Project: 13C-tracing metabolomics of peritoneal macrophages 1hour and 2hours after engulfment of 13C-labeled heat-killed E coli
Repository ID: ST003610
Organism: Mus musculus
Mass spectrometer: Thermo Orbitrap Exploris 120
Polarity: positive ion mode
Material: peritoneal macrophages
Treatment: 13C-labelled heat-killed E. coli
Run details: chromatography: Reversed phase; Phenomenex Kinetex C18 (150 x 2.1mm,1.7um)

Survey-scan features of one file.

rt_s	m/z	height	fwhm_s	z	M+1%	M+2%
163	407.316	1.0e5	1	-	-	-
163	692.559	7.6e4	43	-	-	-
163	216.151	5.9e4	2	-	-	-
163	587.424	5.7e4	1	-	-	-
163	97.076	9.5e5	5	-	-	-
163	560.471	5.2e5	16	-	-	-
163	140.082	4.6e5	3	-	-	-
163	122.071	4.4e5	8	-	-	-
163	123.079	3.9e5	8	-	-	-
163	136.087	3.2e5	6	-	-	-
163	113.017	3.1e5	53	-	-	-
163	74.060	2.8e5	5	-	-	-
163	112.520	1.8e5	1	-	-	-
163	175.098	1.4e5	6	-	-	-
163	614.484	1.2e5	3	-	-	-
163	154.097	9.4e4	8	-	-	-
163	96.056	8.0e4	8	-	-	-
163	127.087	6.6e4	12	-	-	-
163	117.066	6.3e4	8	-	-	-
163	544.338	3.2e5	6	1	25	-
163	103.087	1.5e5	4	-	-	-
163	570.458	1.2e5	6	1	28	-
163	327.196	9.8e4	9	-	-	-
163	540.406	8.2e4	14	-	-	-
163	108.056	6.2e4	5	-	-	-
164	522.356	1.0e6	6	1	29	-
164	90.507	3.9e5	53	-	-	-
164	438.379	1.6e5	5	-	-	-
164	443.334	1.3e5	5	-	-	-
164	526.432	1.3e5	6	-	-	-
164	487.361	9.5e4	4	-	-	-
164	139.988	4.6e5	75	-	-	-
164	110.522	1.5e5	3	-	-	-
164	114.128	1.1e5	96	-	-	-
164	565.411	7.4e4	2	-	-	-
164	112.520	1.8e5	7	-	-	-
164	394.353	1.3e5	4	-	-	-
164	353.299	6.3e4	28	-	-	-
164	89.008	6.1e4	12	-	-	-
164	516.416	4.9e5	13	-	-	-
164	543.398	9.8e4	3	2	80	-
164	526.288	9.1e4	5	-	-	-
164	537.418	8.7e4	9	-	-	-
164	517.409	6.8e4	8	-	-	-
164	531.388	6.3e4	5	-	-	-
165	399.308	1.3e5	6	-	-	-
165	523.862	9.5e4	2	2	78	-
165	114.017	9.4e4	16	-	-	-
165	504.306	4.1e5	5	1	26	-
165	140.996	1.3e5	68	-	-	-
165	368.262	1.2e5	2	-	-	-
165	521.385	1.1e5	2	2	51	-
165	705.590	8.0e4	2	-	-	-
166	123.079	3.3e5	1	-	-	-
166	501.849	1.1e5	2	2	51	-
166	499.372	8.8e4	2	2	88	-
166	85.040	8.4e4	8	-	-	-
166	425.287	7.4e4	2	-	-	-
166	100.063	6.0e4	9	-	-	-
166	122.097	7.7e5	36	-	-	-
166	99.512	6.8e5	33	-	-	-
166	553.369	4.5e5	12	1	37	11
166	111.522	4.3e5	53	-	-	-
166	91.505	1.6e5	28	-	-	-
166	517.420	8.9e4	10	-	-	-
166	533.443	7.6e5	12	1	16	-
166	80.948	6.6e4	17	-	-	-
166	539.391	5.0e5	14	1	39	-
166	477.358	1.0e5	1	2	67	-
166	479.836	9.6e4	2	2	48	-
166	534.435	8.5e4	12	-	-	-
167	748.528	1.0e6	14	1	47	-
167	131.534	8.8e5	66	-	-	-
167	132.531	3.9e5	44	-	-	-
167	559.132	2.1e5	2	1	36	22
167	371.101	1.5e5	2	-	-	-
167	165.991	9.9e4	31	-	-	-
167	120.026	6.9e4	22	-	-	-
167	133.530	5.6e4	17	-	-	-
167	554.176	4.0e5	2	1	47	29
167	770.510	2.2e5	14	-	-	-
167	698.521	6.2e4	2	-	-	-
167	703.476	1.7e5	3	1	46	-
167	455.345	8.6e4	2	-	-	-
167	383.216	7.5e4	3	-	-	-
167	79.029	6.6e4	16	-	-	-
167	361.234	1.3e5	2	-	-	-
167	132.035	1.1e5	30	-	-	-
167	172.115	6.3e4	2	-	-	-
168	561.474	1.9e5	15	-	-	-
168	357.300	1.1e5	2	-	-	-
168	429.261	6.1e4	2	-	-	-
168	788.520	1.3e5	17	1	55	-
168	175.098	1.3e5	2	-	-	-
168	771.514	1.1e5	15	-	-	-
168	763.604	8.0e4	35	-	-	-
168	226.012	1.2e5	68	-	-	-
168	838.560	7.2e4	21	-	-	-
168	178.991	5.7e4	15	-	-	-
169	207.018	3.0e5	64	-	-	-
169	110.522	1.5e5	5	-	-	-
169	200.093	8.9e4	14	-	-	-
169	195.160	8.4e4	4	-	-	-
169	127.106	8.0e4	3	-	-	-
169	183.124	6.8e4	12	-	-	-
169	210.171	6.6e4	3	-	-	-
169	297.290	1.4e5	2	-	-	-
169	350.327	1.1e5	3	-	-	-
170	127.087	1.0e5	4	-	-	-
170	384.371	8.4e4	8	-	-	-
170	144.113	7.4e4	3	-	-	-
170	135.079	6.6e4	4	-	-	-
170	330.246	7.2e5	2	1	20	-
170	122.097	7.0e5	34	-	-	-
170	355.282	2.3e5	2	1	23	-
170	333.300	9.7e4	2	-	-	-
170	153.102	5.7e4	14	-	-	-
170	100.063	8.4e4	4	-	-	-
170	209.013	1.2e5	34	-	-	-
171	369.384	6.5e4	17	-	-	-
171	766.539	5.4e5	15	1	47	-
171	769.558	3.5e5	21	-	-	-
171	185.989	7.8e4	65	-	-	-
171	184.002	7.0e4	31	-	-	-
171	383.367	2.7e5	8	-	-	-
171	100.510	2.3e5	26	-	-	-
171	480.345	2.0e5	7	1	23	-
171	791.540	8.3e4	20	-	-	-
171	836.544	6.7e4	15	-	-	-
171	265.253	6.4e4	5	-	-	-
171	672.526	6.1e4	2	-	-	-
171	537.421	5.8e4	5	-	-	-
171	594.432	5.8e4	2	-	-	-
172	110.522	1.1e5	2	-	-	-
172	188.979	8.0e4	62	-	-	-
172	770.561	1.1e5	15	-	-	-
172	247.167	6.1e4	12	-	-	-
172	548.371	5.7e4	4	-	-	-
173	112.520	1.5e5	3	-	-	-
173	123.092	6.6e4	7	-	-	-
173	182.140	6.2e4	13	-	-	-
173	768.554	7.4e5	21	-	-	-
173	790.537	2.0e5	21	-	-	-
173	550.406	1.3e5	2	2	45	-
173	139.098	1.1e5	8	-	-	-
173	356.262	2.0e5	3	1	30	-
173	718.575	1.5e5	39	-	-	-
173	110.522	1.0e5	3	-	-	-
173	552.884	5.8e4	1	-	-	-
174	123.079	4.4e5	4	-	-	-
174	140.118	2.7e5	3	-	-	-
174	154.134	1.7e5	10	-	-	-
174	128.082	7.3e4	4	-	-	-
174	135.079	6.2e4	4	-	-	-
174	97.076	1.0e6	3	1	4	-
174	112.087	7.9e5	4	-	-	-
174	101.071	7.6e5	3	-	-	-
174	153.114	7.4e5	9	-	-	-
174	101.035	5.7e5	4	-	-	-
174	140.082	5.2e5	2	-	-	-
174	186.981	5.1e5	77	-	-	-
174	151.098	4.7e5	9	-	-	-
174	122.071	4.7e5	3	-	-	-
174	167.129	4.5e5	6	-	-	-
174	155.129	3.4e5	7	-	-	-
174	136.087	3.1e5	3	-	-	-
174	169.145	2.7e5	12	-	-	-
174	467.333	2.5e5	5	-	-	-
174	114.103	2.3e5	3	-	-	-
174	95.061	2.3e5	2	-	-	-
174	98.072	1.9e5	3	-	-	-
174	137.082	1.5e5	3	-	-	-
174	131.082	1.5e5	4	-	-	-
174	175.098	1.4e5	6	-	-	-
174	166.097	1.3e5	2	-	-	-
174	796.525	1.1e5	23	-	-	-
174	76.039	1.0e5	3	-	-	-
174	204.124	1.0e5	13	-	-	-
174	156.077	8.2e4	8	-	-	-
174	96.056	7.7e4	5	-	-	-
174	312.363	7.0e4	15	-	-	-
174	126.066	6.1e4	11	-	-	-
174	176.106	6.1e4	12	-	-	-
174	488.311	2.0e5	7	1	34	-
174	112.520	1.2e5	1	-	-	-
174	528.393	1.1e5	2	2	53	-
174	540.447	8.8e4	3	-	-	-
174	108.056	7.9e4	6	-	-	-
174	530.870	7.4e4	2	2	61	-
174	141.983	1.9e5	71	-	-	-
174	496.421	8.6e4	3	-	-	-
175	795.575	7.6e4	23	-	-	-
175	466.329	9.1e5	6	-	-	-
175	774.543	3.9e5	21	1	53	-
175	343.131	1.9e5	7	1	21	-
175	112.520	1.5e5	1	-	-	-
175	506.379	1.0e5	2	2	54	-
175	376.319	1.1e5	2	-	-	-
175	308.295	6.8e4	2	-	-	-
175	354.337	6.6e4	2	-	-	-
175	508.857	6.1e4	2	2	91	-
176	486.844	9.0e4	2	2	38	-
176	408.308	9.7e4	2	-	-	-
176	226.180	8.9e4	2	-	-	-
176	228.196	8.3e4	1	-	-	-
176	672.526	6.5e4	2	1	62	-
176	484.366	8.7e4	2	2	53	-
177	128.118	1.2e6	2	-	-	-
177	126.103	1.1e6	2	-	-	-
177	99.092	3.3e5	2	-	-	-
177	194.140	2.3e5	10	-	-	-
177	179.093	2.2e5	5	-	-	-
177	179.129	2.0e5	13	-	-	-
177	125.107	1.8e5	2	-	-	-
177	129.066	1.7e5	2	-	-	-
177	166.134	1.0e5	3	-	-	-
177	628.500	9.8e4	2	-	-	-
177	183.160	7.2e4	12	-	-	-
177	231.135	5.9e4	4	-	-	-
177	87.092	1.2e6	1	-	-	-
177	206.140	1.5e5	5	-	-	-
178	744.555	2.7e5	21	1	52	-
178	584.474	1.5e5	2	1	37	-
178	776.559	1.4e5	33	1	56	-
178	702.544	1.3e5	22	-	-	-
178	719.579	8.8e4	31	-	-	-
178	705.590	6.5e4	11	-	-	-
178	101.071	7.6e5	2	-	-	-
178	101.035	5.8e5	2	-	-	-
178	138.103	3.4e5	2	-	-	-
178	115.050	1.9e5	2	-	-	-
178	125.071	1.3e5	2	-	-	-
178	142.098	1.3e5	2	-	-	-
178	96.068	1.1e5	1	-	-	-
178	135.079	6.9e4	9	-	-	-
179	87.092	1.1e6	2	-	-	-
179	97.076	1.0e6	2	-	-	-
179	110.071	1.0e6	2	1	5	-
179	111.092	7.0e5	2	1	7	-
179	140.082	4.8e5	2	-	-	-
179	122.071	4.6e5	2	-	-	-
179	123.079	4.4e5	2	-	-	-
179	136.087	3.1e5	2	-	-	-
179	540.447	2.0e5	2	1	26	-
179	109.076	1.9e5	2	-	-	-
179	98.072	1.7e5	2	-	-	-
179	131.082	1.5e5	2	-	-	-
179	112.520	1.5e5	4	-	-	-
179	148.087	9.6e4	2	-	-	-
179	76.039	8.3e4	4	-	-	-
179	121.064	6.9e4	4	-	-	-
179	156.150	5.8e4	2	-	-	-
179	793.558	2.2e5	15	-	-	-
179	545.403	6.5e4	2	-	-	-
179	147.067	5.9e4	5	-	-	-
179	407.436	2.6e5	6	1	33	-
180	228.196	2.2e5	2	-	-	-
180	496.421	2.0e5	2	1	36	-
180	226.180	1.5e5	2	-	-	-
180	244.191	1.3e5	2	-	-	-
180	501.376	1.2e5	2	-	-	-
180	420.293	7.9e4	2	-	-	-
180	408.308	7.6e4	2	-	-	-
180	457.350	1.8e5	2	1	24	-
180	452.395	1.6e5	2	1	37	-
180	566.176	8.6e4	3	1	41	-
180	84.286	6.4e4	24	-	-	-
181	413.324	2.8e5	2	1	25	-
181	408.368	1.9e5	2	1	23	-
181	540.526	6.9e4	7	-	-	-
181	184.986	1.2e6	25	-	-	-
181	601.440	7.0e4	2	-	-	-
181	391.342	6.4e4	2	-	-	-
182	369.297	1.9e5	2	1	18	-
182	364.342	1.2e5	2	-	-	-
182	792.555	4.0e5	15	-	-	-
182	393.206	2.1e5	2	1	23	-
182	195.160	7.0e4	3	-	-	-
182	579.427	5.7e4	2	2	66	-
183	415.188	1.8e5	2	-	-	-
183	520.509	1.7e5	8	1	37	-
183	814.536	1.1e5	15	1	53	-
183	554.573	5.6e4	8	-	-	-
183	804.552	8.7e5	2	1	56	-
183	560.502	8.4e5	6	1	43	9
183	756.552	8.1e5	2	1	44	-
183	538.520	7.3e5	8	1	37	-
183	808.585	6.3e5	5	1	53	-
183	816.589	3.3e5	2	1	45	-
183	790.573	3.0e5	2	1	44	-
183	754.537	2.8e5	2	1	45	-
183	742.573	2.8e5	2	1	47	-
183	830.568	2.7e5	2	1	42	-
183	818.605	2.5e5	3	1	50	17
183	766.574	2.2e5	16	1	50	-
183	740.557	1.8e5	2	1	49	-
183	395.220	1.5e5	2	-	-	-
183	788.559	1.4e5	2	1	52	-
183	794.571	1.3e5	29	-	-	-
183	802.536	1.3e5	2	1	45	-
183	792.590	1.2e5	9	1	59	-
183	112.519	1.1e5	2	-	-	-
183	854.568	1.0e5	4	1	64	-
183	86.729	8.1e4	2	-	-	-
183	858.600	7.3e4	2	-	-	-
183	714.541	6.6e4	2	-	-	-
183	728.521	6.5e4	2	-	-	-
183	814.575	6.2e4	5	-	-	-
183	576.555	5.9e4	5	-	-	-
183	110.071	8.1e5	4	-	-	-
183	140.068	1.8e5	2	-	-	-
183	860.615	1.6e5	4	1	57	-
183	532.338	8.1e4	2	-	-	-
183	856.584	7.0e4	3	1	55	-
183	848.539	6.4e4	3	1	42	-
183	128.118	1.0e6	3	-	-	-
183	126.103	9.2e5	3	-	-	-
183	87.092	8.5e5	3	-	-	-
183	97.076	7.8e5	3	-	-	-
183	111.092	6.3e5	3	1	6	5
183	112.087	6.2e5	3	1	5	-
183	101.071	5.1e5	5	-	-	-
183	138.103	3.0e5	3	-	-	-
183	99.092	2.8e5	3	-	-	-
183	136.087	2.5e5	4	-	-	-
183	140.118	2.4e5	3	-	-	-
183	113.108	2.3e5	3	-	-	-
183	114.103	1.6e5	4	-	-	-
183	125.107	1.4e5	3	-	-	-
183	98.072	1.3e5	4	-	-	-
183	862.625	1.0e5	4	1	57	-
183	70.065	1.0e5	2	-	-	-
183	115.087	9.8e4	3	-	-	-
183	103.087	9.5e4	4	-	-	-
183	142.134	8.9e4	3	-	-	-
183	130.134	7.4e4	4	-	-	-
183	484.366	6.4e4	1	-	-	-
183	557.414	6.0e4	3	2	66	-
184	884.608	9.0e4	4	-	-	-
184	582.458	6.5e4	2	-	-	-
184	328.321	1.7e5	2	-	-	-
185	535.400	6.6e4	2	2	63	-
185	510.356	9.5e4	9	-	-	-
185	499.361	7.7e4	2	-	-	-
185	99.056	1.2e6	5	-	-	-
185	175.098	1.3e5	2	-	-	-
185	112.520	1.2e5	2	-	-	-
185	513.387	6.6e4	2	2	69	-
186	455.335	7.8e4	2	-	-	-
186	810.682	7.5e4	8	-	-	-
186	452.519	6.6e4	4	-	-	-
186	153.139	1.2e6	30	-	-	-
186	380.210	5.8e4	2	-	-	-
186	491.374	7.0e4	2	2	38	-
188	122.071	3.1e5	7	-	-	-
188	175.098	9.3e4	3	-	-	-
188	370.277	7.1e5	3	1	22	5
188	730.568	7.6e4	2	1	45	-
190	479.269	1.5e5	2	1	28	-
190	686.542	1.1e5	2	1	46	-
190	112.520	9.5e4	1	-	-	-
190	357.147	5.2e5	7	1	19	-
190	612.181	2.4e5	9	1	42	-
190	457.287	1.4e5	2	1	30	-
190	832.664	1.1e5	14	-	-	-
190	429.373	1.0e5	7	-	-	-
190	502.345	9.3e4	2	-	-	-
190	101.035	3.7e5	8	-	-	-
190	425.135	1.1e5	6	1	24	-
190	97.076	7.1e5	7	1	5	-
190	138.103	2.6e5	7	-	-	-
191	642.516	1.3e5	2	1	44	-
191	175.098	1.1e5	2	-	-	-
191	610.184	8.3e5	9	1	50	-
191	628.195	4.9e5	2	1	52	30
192	598.489	1.4e5	2	1	27	-
192	633.151	1.3e5	2	-	-	-
192	634.151	9.0e4	2	-	-	-
192	441.334	1.4e5	2	1	32	-
192	175.098	1.4e5	1	-	-	-
192	112.520	1.2e5	2	-	-	-
193	554.463	1.3e5	2	1	36	-
193	409.183	1.2e6	2	1	16	16
193	788.559	8.3e4	8	-	-	-
193	559.418	7.3e4	2	-	-	-
193	427.267	5.8e4	16	-	-	-
193	126.103	8.9e5	7	1	6	-
193	87.092	7.2e5	1	-	-	-
193	99.092	2.6e5	1	-	-	-
193	172.115	2.5e5	2	1	12	-
193	202.109	9.4e4	2	-	-	-
193	431.165	5.7e4	3	-	-	-
194	471.105	1.1e5	3	-	-	-
194	510.437	1.0e5	2	1	33	-
194	515.392	8.9e4	2	-	-	-
194	437.193	6.8e4	10	-	-	-
194	140.068	1.8e5	12	-	-	-
194	466.410	8.7e4	2	-	-	-
195	806.569	1.0e6	10	1	51	-
195	828.552	5.2e5	8	1	57	-
